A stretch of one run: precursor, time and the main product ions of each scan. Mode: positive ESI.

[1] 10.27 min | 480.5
146.4	37
162.9	40
184.9	34
229.2	41
231.9	29
242.3	41
252.7	30
257.3	34
311.3	37
316.2	37
346.8	34
360.0	31
370.6	42
390.3	41
412.9	29
414.3	29
424.5	29
440.3	37
441.2	33
450.3	35
463.8	41
465.7	32
477.1	32
477.2	30
478.4	32
480.3	35
480.5	999
480.8	30

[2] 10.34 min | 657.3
165.1	83
184.9	67
227.0	57
252.9	62
253.9	57
317.9	67
326.2	60
388.8	56
407.9	56
437.8	58
469.4	56
477.4	69
484.2	64
508.2	65
510.4	72
523.2	65
524.8	86
539.3	109
541.2	62
564.1	79
587.3	56
590.8	61
599.7	60
615.4	62
654.7	61
657.1	64
657.3	999
657.6	60

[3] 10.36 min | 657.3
68.0	13
159.0	20
253.7	12
356.9	12
381.1	12
455.2	15
456.9	29
469.2	20
470.2	21
473.3	15
501.2	13
507.7	15
539.2	61
540.2	29
540.3	13
542.3	14
585.3	40
586.3	13
601.2	13
611.3	21
628.4	13
643.3	15
654.9	13
655.4	18
657.0	13
657.3	999
657.4	55
657.5	15

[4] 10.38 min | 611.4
61.1	60
189.1	50
201.0	87
227.0	183
245.0	47
251.2	58
275.1	54
332.9	49
336.9	52
337.8	54
357.1	50
404.9	47
429.3	50
472.8	57
474.9	49
475.1	50
524.4	66
573.3	52
574.2	68
576.4	59
577.9	68
591.4	53
602.8	71
607.9	51
608.6	53
609.0	69
609.4	67
611.4	999

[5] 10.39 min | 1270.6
218.9	57
227.0	106
228.0	45
297.3	39
430.9	92
500.9	42
633.4	39
634.3	89
634.9	40
635.3	999
636.3	440
636.4	40
637.3	66
638.4	58
639.8	39
657.3	40
658.3	66
659.3	38
730.5	38
922.8	44
990.9	46
1035.2	48
1085.8	40
1104.8	42
1136.7	38
1208.2	50
1225.8	60
1231.7	50

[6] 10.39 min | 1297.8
174.9	91
226.9	179
322.6	74
422.9	113
430.9	84
437.2	89
484.9	82
634.3	76
635.2	74
635.3	999
635.4	95
636.3	292
637.3	175
658.3	72
667.3	152
668.3	97
750.3	87
962.7	105
1003.8	82
1014.8	80
1035.7	74
1042.8	76
1085.8	84
1224.9	74
1229.1	89
1234.4	82
1234.8	87
1294.2	66

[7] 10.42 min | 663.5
159.0	441
173.1	173
180.9	150
227.0	478
253.9	218
255.9	161
267.1	144
322.9	141
362.9	159
421.2	269
439.2	147
465.2	283
480.2	286
503.2	866
525.3	150
549.3	376
550.8	156
576.3	192
593.3	999
594.3	331
607.3	161
607.4	159
608.3	207
635.3	376
636.3	175
660.5	161
661.4	243
663.5	232

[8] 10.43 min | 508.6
173.1	39
174.9	39
184.9	41
200.9	30
227.0	42
238.9	44
240.5	33
268.3	62
270.3	44
280.7	36
284.3	41
295.2	33
306.9	77
311.3	32
330.1	61
331.6	35
373.2	34
407.2	33
439.2	49
453.8	33
467.4	57
471.8	30
506.5	40
508.3	36
508.4	30
508.6	999
508.7	71
508.8	32

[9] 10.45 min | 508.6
133.1	39
138.0	40
159.0	36
177.1	40
179.5	33
227.0	70
240.9	45
242.3	43
255.2	44
256.3	33
256.3	40
258.3	36
260.9	46
271.0	36
299.9	42
306.9	71
352.8	36
371.2	40
397.4	46
414.8	40
423.8	45
479.4	47
488.8	47
506.3	46
506.6	45
508.3	49
508.6	999
508.9	53

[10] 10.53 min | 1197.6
227.0	178
227.0	48
228.0	64
266.0	48
329.2	53
362.9	69
422.9	51
440.9	51
489.8	50
505.1	52
515.9	50
561.3	106
562.3	102
563.3	999
564.3	791
565.3	181
566.3	85
634.9	50
635.3	768
635.4	56
636.3	320
637.3	87
639.4	51
670.9	51
1114.3	50
1116.2	53
1160.9	50
1195.9	71

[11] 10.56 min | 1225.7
64.8	75
151.1	88
159.0	125
177.0	100
227.0	213
251.0	77
339.1	77
371.2	82
430.9	111
461.9	93
467.2	79
498.9	91
540.9	84
563.3	999
564.3	428
565.6	81
566.9	77
635.3	73
637.3	86
661.4	73
777.8	95
787.8	91
983.8	104
1056.0	81
1060.7	77
1112.5	77
1182.5	79
1207.7	77

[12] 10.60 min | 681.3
133.1	44
159.0	48
227.0	102
266.0	50
362.9	78
421.3	45
451.2	45
465.2	191
480.3	146
481.2	51
503.2	157
504.2	66
549.3	160
550.3	75
552.3	51
565.3	55
580.3	80
593.3	502
594.3	303
595.3	91
607.3	86
607.4	55
608.3	90
609.3	45
678.5	67
679.5	54
681.3	999
681.5	51

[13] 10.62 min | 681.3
159.0	109
226.9	193
254.1	92
263.1	70
264.1	58
271.0	60
441.3	58
450.3	62
462.7	87
465.2	130
465.3	80
466.2	96
467.3	63
472.8	64
479.2	79
480.3	151
493.2	59
495.3	98
503.2	76
504.2	105
523.3	71
549.3	202
580.3	60
581.3	59
593.3	390
594.3	119
679.5	75
681.3	999

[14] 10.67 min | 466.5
159.0	55
184.9	37
193.0	26
214.3	26
226.9	53
239.1	28
242.3	30
243.3	30
270.3	27
305.2	26
307.9	29
358.8	27
365.3	28
369.4	39
397.1	30
399.0	26
412.7	33
421.2	30
434.1	26
452.2	27
463.3	32
463.3	30
464.3	42
464.5	28
466.3	30
466.3	92
466.5	999
466.8	29

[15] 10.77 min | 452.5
173.8	138
184.9	108
216.9	99
228.2	156
252.9	88
260.0	121
261.0	97
268.9	81
277.2	108
350.3	83
385.2	103
387.2	81
391.2	101
405.8	110
413.3	101
418.1	90
449.4	99
450.5	75
450.8	55
452.5	999
452.8	160

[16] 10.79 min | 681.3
91.0	314
137.8	206
187.0	268
227.0	649
279.2	242
306.9	263
310.9	206
340.4	206
391.2	221
414.8	242
430.9	366
437.8	216
439.2	221
465.2	422
480.2	227
498.9	252
519.3	242
541.2	206
549.3	221
550.3	330
594.3	340
599.4	247
617.5	227
652.5	252
663.5	314
678.4	211
679.5	227
681.3	999

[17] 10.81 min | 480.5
106.9	33
213.2	30
227.0	26
236.1	27
242.3	30
254.3	36
255.3	30
256.3	84
265.3	27
267.1	30
270.3	28
271.3	27
284.3	37
321.2	27
344.9	26
367.1	27
373.2	30
410.2	35
413.1	27
430.2	39
441.3	83
442.3	27
443.3	25
450.7	29
480.4	42
480.4	32
480.6	999
480.8	25

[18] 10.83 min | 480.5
152.9	30
182.5	31
184.9	42
226.1	40
226.9	67
228.2	39
233.2	45
242.3	35
256.3	50
256.3	38
257.3	38
270.3	43
280.0	30
284.3	36
346.5	32
409.6	38
432.6	33
439.2	46
441.3	64
442.3	30
456.9	38
469.5	42
477.4	35
480.6	999
480.6	30

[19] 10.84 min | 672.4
159.0	87
159.0	57
175.0	41
184.9	51
227.0	152
243.9	40
294.9	51
298.8	48
311.3	39
332.8	45
362.9	94
378.8	47
383.9	42
404.8	42
431.9	44
446.9	41
460.2	44
472.9	39
498.9	63
537.3	39
573.4	53
640.9	121
642.9	45
669.5	119
669.6	82
670.0	96
670.5	63
672.4	999

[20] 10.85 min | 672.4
159.0	83
226.9	179
260.2	83
274.2	83
283.3	116
352.8	80
357.2	100
362.9	125
420.9	80
432.2	85
434.8	92
443.3	90
465.2	78
468.9	81
470.9	81
478.3	81
601.4	81
605.8	80
606.4	96
641.0	129
643.0	85
646.8	92
651.3	80
666.7	80
669.6	150
670.0	185
670.5	145
672.4	999

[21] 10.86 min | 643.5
110.3	79
218.5	89
227.1	68
277.2	71
283.3	68
284.3	68
319.2	71
370.9	71
371.2	76
373.0	81
377.8	71
392.8	73
422.9	70
442.9	70
496.8	88
519.3	86
578.5	88
602.9	83
638.9	75
640.2	75
640.4	999
640.9	988
641.2	79
641.3	122
641.5	378
641.9	217
643.5	543
643.7	76

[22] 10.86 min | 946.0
159.0	85
226.9	185
227.9	60
242.9	62
244.0	70
246.5	98
271.0	71
362.9	112
388.9	59
401.8	63
466.5	60
481.1	64
483.2	64
492.6	100
494.6	999
495.6	516
496.6	132
497.6	84
507.3	63
535.2	64
551.3	66
661.3	60
681.8	63
812.9	71
826.4	78
892.7	71
902.7	71
943.6	63

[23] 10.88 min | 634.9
109.1	95
159.0	195
161.1	92
185.1	87
214.4	93
227.0	999
277.1	92
295.0	140
301.2	85
353.3	90
362.9	809
363.9	163
389.2	85
421.3	85
430.1	98
430.9	878
431.9	100
447.2	95
498.9	175
499.9	102
557.4	87
558.6	93
561.3	102
563.3	97
569.3	123
607.3	95
613.9	93
632.4	143

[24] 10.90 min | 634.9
47.9	69
76.8	80
102.7	85
146.1	67
159.0	402
185.1	77
214.2	74
227.0	999
271.0	93
294.9	168
362.9	846
364.9	118
429.3	74
430.9	866
431.1	66
431.9	96
464.3	66
496.5	71
498.9	144
499.1	66
503.4	67
533.3	99
572.4	70
574.4	69
604.4	71
631.4	109
634.6	74
634.9	109

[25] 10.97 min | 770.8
88.9	60
106.0	59
130.0	57
160.0	52
161.0	60
227.0	999
227.0	65
229.0	63
242.9	63
306.2	67
312.0	76
342.9	56
352.8	56
362.9	136
368.9	56
430.9	193
431.9	60
494.6	69
494.6	57
498.9	207
507.1	52
530.4	55
547.4	60
566.9	183
634.7	67
634.9	94
685.4	53
702.9	207

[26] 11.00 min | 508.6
227.0	85
229.0	35
242.9	44
243.9	39
256.3	43
256.3	76
256.3	38
257.3	38
270.0	35
270.3	44
280.6	40
285.3	33
306.9	58
318.8	33
337.3	39
337.7	36
363.8	33
372.2	36
388.6	38
441.3	49
467.5	35
470.3	52
498.1	37
500.8	45
505.3	37
506.6	51
508.2	42
508.6	999

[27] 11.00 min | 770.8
90.7	88
91.0	71
159.0	282
227.0	999
227.1	93
228.0	152
250.1	101
283.0	86
286.9	73
294.9	74
356.9	74
362.9	73
362.9	257
430.9	345
431.0	74
431.9	120
472.9	74
482.8	76
486.5	71
498.9	318
518.1	69
522.6	74
566.9	308
634.9	134
702.9	74
718.7	71
739.4	69
767.6	85

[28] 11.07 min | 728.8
70.3	90
122.1	96
193.1	94
227.0	502
243.1	77
252.9	177
271.2	83
287.0	83
297.3	92
320.9	99
362.9	167
456.8	81
469.4	90
505.4	92
509.4	77
524.8	107
524.9	92
546.0	83
594.8	86
615.0	86
636.7	77
660.8	83
685.4	999
686.4	670
687.4	294
691.4	83
728.5	86
728.5	129

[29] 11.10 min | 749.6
135.0	88
147.1	88
159.0	192
181.1	97
184.9	90
216.2	88
226.9	172
349.4	92
362.9	145
393.1	90
415.9	102
442.9	97
443.1	111
474.9	92
494.6	122
601.8	129
659.5	104
693.3	171
709.4	999
710.4	552
711.4	374
712.4	225
743.4	92
746.8	273
747.4	88
747.9	217
749.2	90
749.5	199

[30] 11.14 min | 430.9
58.2	70
59.3	57
61.2	69
134.1	75
159.0	376
172.1	67
184.9	41
204.5	56
222.4	61
226.6	65
226.8	57
227.0	999
227.0	86
228.0	51
245.0	56
252.9	61
293.0	69
295.0	64
311.3	120
320.9	59
362.9	57
388.9	57
428.3	91
429.3	57
429.3	59
431.2	56
431.3	64

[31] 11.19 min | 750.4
159.0	71
207.1	83
227.0	189
280.2	73
349.2	78
362.9	172
430.9	87
471.1	73
527.0	78
545.4	76
569.0	92
574.9	75
669.5	88
685.4	112
693.3	76
695.3	112
696.4	78
702.9	116
709.4	999
710.4	715
711.4	613
711.8	73
712.4	262
713.4	168
746.8	320
747.8	267
748.8	275
750.5	116

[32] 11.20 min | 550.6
183.1	36
196.7	33
207.0	33
215.1	45
218.1	42
227.0	84
235.1	37
251.1	35
254.3	40
267.3	37
270.3	33
295.3	35
311.9	37
415.2	38
441.2	89
442.2	50
449.1	45
497.1	36
497.3	999
498.3	324
499.3	42
508.6	88
515.3	35
534.6	35
538.3	43
548.3	35
550.3	36
550.6	96

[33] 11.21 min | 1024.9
80.3	32
119.1	29
159.0	79
216.9	34
227.0	106
244.9	31
295.0	48
329.2	29
352.1	34
362.9	34
412.9	38
430.9	44
437.2	29
439.5	30
478.5	38
490.5	34
494.4	35
494.6	999
495.6	331
496.6	45
516.9	29
662.8	30
719.9	34
741.2	31
786.9	36
872.8	35
928.3	35
1024.9	65

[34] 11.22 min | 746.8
158.7	71
159.0	83
227.0	325
239.1	76
253.0	89
294.9	89
336.9	75
337.9	71
343.1	82
385.8	71
444.9	73
474.9	71
483.8	73
488.8	71
494.6	83
509.1	71
588.3	75
604.4	85
678.5	80
693.3	102
709.4	999
710.4	327
711.4	97
711.5	78
712.4	75
744.8	104
745.3	87
746.8	417

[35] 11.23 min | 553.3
183.1	42
227.0	88
243.2	51
254.3	39
256.3	38
256.3	49
301.2	39
317.5	41
344.1	40
345.2	38
353.0	48
430.9	41
441.2	104
464.5	64
480.0	40
491.9	38
497.3	999
498.3	420
499.3	95
500.8	51
500.9	43
508.5	110
550.6	97
551.4	58
551.6	55
551.8	42
553.4	96
553.6	51

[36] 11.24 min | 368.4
103.3	84
122.9	110
131.7	69
135.1	98
184.9	63
237.1	72
240.5	67
252.9	101
258.9	74
265.6	70
282.3	706
283.3	115
301.2	115
303.2	63
308.3	267
309.3	69
324.3	139
324.7	72
325.8	77
326.3	377
326.9	69
327.3	142
329.1	79
366.1	75
366.4	67
368.2	69
368.4	999
368.4	202

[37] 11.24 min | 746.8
159.0	71
200.1	82
200.9	63
227.0	172
235.2	71
245.9	72
268.3	63
271.0	66
320.9	93
362.7	67
362.9	71
387.2	75
419.8	93
493.1	71
494.6	172
540.9	125
569.8	71
586.2	64
601.2	69
681.0	75
693.3	144
709.4	999
710.4	343
711.4	151
732.5	63
743.7	77
744.8	71
746.8	582

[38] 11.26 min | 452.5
145.5	69
165.0	60
181.0	72
184.9	127
189.0	49
214.3	66
217.0	55
227.0	67
229.3	61
239.1	69
250.0	63
259.1	67
262.1	71
320.9	67
363.0	55
363.4	71
373.3	55
385.3	60
385.3	58
386.3	58
411.4	55
414.4	55
436.6	67
450.6	67
452.2	61
452.5	61
452.6	999
452.9	60

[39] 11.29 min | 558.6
135.1	73
159.0	86
184.9	78
193.1	73
217.0	169
227.0	194
258.2	91
279.3	74
307.2	86
317.2	106
329.3	78
347.8	82
353.0	80
357.2	89
363.3	69
423.4	69
445.0	87
447.9	69
449.5	74
507.8	91
522.4	89
526.9	76
555.5	100
556.0	84
556.5	99
558.5	89
558.6	80
558.7	999

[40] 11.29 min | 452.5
183.1	59
198.0	62
219.9	59
228.0	60
228.3	56
252.9	80
259.1	99
278.7	76
329.3	57
353.4	68
370.4	73
381.9	67
385.3	127
385.4	68
386.3	75
413.2	64
449.3	59
450.3	81
450.5	59
452.4	81
452.4	86
452.6	999
452.7	64

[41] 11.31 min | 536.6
48.1	39
130.0	36
143.0	41
184.9	46
226.9	41
255.2	35
256.3	72
266.0	35
270.3	36
280.9	39
282.3	46
284.3	200
371.2	46
403.1	41
438.5	41
452.0	40
453.8	35
455.8	35
466.5	42
471.8	107
489.8	38
508.6	39
532.5	37
533.3	37
533.9	47
534.3	39
534.6	55
536.6	999

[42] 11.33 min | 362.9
50.6	44
61.4	42
91.0	117
95.9	47
139.2	41
149.0	41
159.0	573
161.0	56
218.4	41
226.9	37
227.0	999
228.0	72
229.0	35
263.1	40
287.4	35
305.2	37
322.2	35
339.1	42
360.1	48
361.1	46
361.2	142
361.3	37
362.7	55
363.2	105
363.2	69
363.2	109

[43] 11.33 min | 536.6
132.2	25
156.1	28
159.0	24
214.2	28
226.9	30
249.8	28
256.3	31
270.3	28
277.2	24
284.3	184
285.2	31
306.8	26
308.1	26
318.8	27
326.3	26
329.2	33
455.3	25
465.2	24
467.5	24
472.8	26
492.5	28
494.5	24
520.6	37
533.3	51
534.0	33
534.6	28
536.6	999
536.7	46

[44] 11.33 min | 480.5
157.0	38
159.0	58
213.1	42
214.6	49
221.0	48
227.0	121
242.3	41
244.3	41
256.3	35
256.3	47
257.3	44
270.3	49
287.2	62
294.9	51
371.2	36
375.1	45
396.9	44
414.2	42
430.0	47
433.3	40
441.3	39
442.3	70
456.1	42
462.5	38
480.4	48
480.5	999
480.6	40

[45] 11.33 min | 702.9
66.8	70
117.8	71
159.0	345
160.0	70
227.0	937
228.0	71
294.9	141
362.9	216
363.0	74
363.9	117
430.9	999
431.9	182
493.3	70
494.6	129
498.9	141
566.9	181
567.9	67
568.9	82
588.4	93
669.5	82
671.5	73
698.5	79
698.6	90
699.5	152
700.0	108
700.4	114
701.0	76
703.2	71

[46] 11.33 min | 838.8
72.8	73
91.0	97
120.3	81
159.0	238
197.9	71
227.0	999
263.1	76
266.0	73
269.3	88
271.1	84
283.3	84
291.2	71
303.0	73
336.9	86
362.9	68
362.9	203
430.9	154
447.9	68
480.6	107
566.9	389
567.9	71
568.9	71
634.9	162
702.9	258
767.5	73
770.9	190
834.7	86
838.6	110

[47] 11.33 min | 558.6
159.0	82
170.3	82
196.1	75
201.0	74
206.2	82
227.0	72
263.1	72
294.9	140
330.2	72
331.1	91
336.9	77
352.8	82
352.9	91
354.9	74
362.9	96
387.3	100
391.0	74
422.9	72
488.3	89
503.3	72
519.8	79
521.0	75
526.3	79
556.8	96
558.4	103
558.5	114
558.6	999
558.8	75

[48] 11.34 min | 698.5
135.0	83
159.0	273
227.0	999
227.9	86
265.2	65
294.9	136
311.3	68
345.2	85
362.9	224
378.9	65
422.9	76
430.9	311
446.9	70
498.9	171
527.4	86
558.0	73
562.6	66
566.9	374
567.9	68
620.3	78
634.9	118
658.4	76
664.9	68
670.0	68
694.0	68
695.5	73
696.6	66
698.5	227

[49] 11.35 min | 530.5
142.9	69
159.0	66
169.9	74
177.1	62
227.0	364
243.9	80
251.2	77
286.8	65
311.7	63
314.8	62
316.8	72
323.8	74
326.3	54
329.2	54
362.9	52
420.8	76
430.9	65
469.8	54
508.8	54
527.4	51
528.5	43
528.6	72
530.3	63
530.4	80
530.5	66
530.5	999

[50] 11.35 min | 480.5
174.9	53
226.9	44
227.1	46
228.3	34
229.2	42
240.3	48
257.3	49
257.3	40
277.2	44
284.3	42
331.2	41
371.2	44
400.5	35
424.1	46
441.2	45
441.3	102
441.3	34
444.2	42
444.3	46
463.5	39
472.2	36
477.3	40
478.3	27
478.5	41
478.7	51
480.5	999

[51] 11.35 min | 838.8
101.6	97
152.3	84
159.0	149
160.1	100
161.0	85
193.1	82
210.5	91
211.4	115
227.0	999
291.0	84
364.9	252
379.9	84
404.9	119
430.9	303
431.9	154
480.6	80
498.9	134
499.0	93
566.9	368
567.9	85
576.9	93
585.4	87
634.9	225
635.9	117
702.9	384
770.9	87
838.6	128
838.8	189

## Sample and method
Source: Cyanobacteria
MS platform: maXis
Preparation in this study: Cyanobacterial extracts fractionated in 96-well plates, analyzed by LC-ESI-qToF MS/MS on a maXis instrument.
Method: LC-ESI-qToF MS/MS, maXis
Project: Cyanobacteria
MassIVE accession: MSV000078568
